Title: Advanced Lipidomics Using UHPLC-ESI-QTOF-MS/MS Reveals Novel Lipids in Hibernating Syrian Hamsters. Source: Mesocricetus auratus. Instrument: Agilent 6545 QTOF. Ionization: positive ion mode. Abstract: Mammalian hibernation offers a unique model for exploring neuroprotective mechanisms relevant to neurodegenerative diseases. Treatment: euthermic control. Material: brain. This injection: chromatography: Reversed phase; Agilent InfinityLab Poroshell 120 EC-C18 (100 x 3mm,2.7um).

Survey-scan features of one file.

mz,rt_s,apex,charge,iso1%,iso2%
457.285,260,2.2e3,-,-,-
267.269,260,2.0e3,-,-,-
279.159,260,2.0e3,1,26,-
443.306,260,1.8e3,1,23,-
463.303,260,1.8e3,-,-,-
188.968,260,1.7e3,-,-,-
769.574,260,1.5e3,1,40,-
772.717,260,1.2e3,1,46,-
230.957,260,1.2e3,-,-,-
539.287,260,1.0e3,-,-,-
702.535,260,9.9e2,-,-,-
821.514,260,9.4e2,-,-,-
113.133,260,9.3e2,-,-,-
399.356,260,8.6e2,-,-,-
378.344,260,8.6e2,-,-,-
1036.771,260,8.5e2,1,71,-
746.592,260,8.1e2,-,-,-
167.034,260,7.7e2,-,-,-
803.544,260,6.6e2,-,-,-
415.273,260,6.0e2,-,-,-
246.928,260,5.9e2,-,-,-
226.988,260,5.9e2,-,-,-
528.414,260,5.6e2,-,-,-
574.465,260,5.3e2,-,-,-
409.321,261,2.5e3,1,21,-
423.337,261,2.3e3,-,-,-
658.510,261,1.7e3,-,-,-
182.165,261,1.4e3,-,-,-
457.321,261,1.4e3,-,-,-
437.352,261,1.3e3,-,-,-
573.461,261,8.4e2,-,-,-
421.361,261,7.4e2,-,-,-
400.377,261,6.3e2,-,-,-
186.995,261,5.8e2,-,-,-
472.411,262,3.2e3,1,27,-
413.266,262,1.9e3,1,35,-
481.399,262,1.8e3,-,-,-
358.368,262,1.1e3,-,-,-
536.373,262,1.0e3,-,-,-
527.402,262,6.4e2,-,-,-
484.412,262,6.0e2,-,-,-
369.384,263,3.5e3,-,-,-
992.745,263,1.1e3,1,50,-
456.285,263,9.9e2,-,-,-
110.084,263,7.1e2,-,-,-
566.460,263,5.7e2,-,-,-
429.370,264,2.7e3,-,-,-
363.311,264,7.9e2,-,-,-
192.138,264,5.9e2,-,-,-
393.296,265,2.6e3,1,29,-
948.718,265,1.0e3,1,62,-
259.190,265,1.0e3,-,-,-
129.055,265,7.6e2,-,-,-
336.325,266,2.1e3,-,-,-
388.341,266,8.2e2,-,-,-
338.342,267,1.5e3,-,-,-
396.394,267,1.1e3,-,-,-
101.060,267,9.0e2,-,-,-
904.691,268,1.0e3,1,55,-
226.183,268,5.6e2,-,-,-
457.406,268,5.6e2,-,-,-
573.410,269,7.4e2,-,-,-
281.295,269,5.8e2,-,-,-
860.666,270,1.1e3,1,66,-
463.316,271,8.2e2,-,-,-
149.100,271,5.4e2,-,-,-
472.411,272,4.1e3,1,37,-
816.640,273,1.4e3,1,34,-
111.044,273,7.0e2,-,-,-
436.397,273,7.0e2,-,-,-
165.965,273,6.1e2,-,-,-
144.927,273,5.6e2,-,-,-
270.315,274,1.0e3,-,-,-
170.998,274,8.5e2,-,-,-
381.340,274,7.0e2,-,-,-
531.372,275,1.2e3,-,-,-
476.470,275,7.1e2,-,-,-
772.614,276,1.1e3,1,45,-
603.451,276,7.9e2,-,-,-
553.423,276,6.8e2,-,-,-
441.401,276,6.6e2,-,-,-
290.283,277,5.6e2,-,-,-
453.452,278,4.2e3,1,28,-
395.399,278,2.0e3,-,-,-
228.984,278,7.6e2,-,-,-
728.587,279,1.2e3,1,50,-
547.365,279,5.6e2,-,-,-
148.954,280,1.2e3,-,-,-
178.128,280,1.0e3,-,-,-
683.236,281,4.0e3,1,62,47
593.444,281,6.2e2,-,-,-
934.639,283,2.6e3,1,64,-
684.561,283,1.1e3,1,55,-
378.331,283,5.3e2,-,-,-
975.665,284,1.9e3,1,72,-
337.146,284,6.1e2,-,-,-
824.518,285,1.2e3,1,55,-
616.464,285,5.7e2,-,-,-
178.124,286,1.1e3,-,-,-
838.557,286,6.6e2,1,48,-
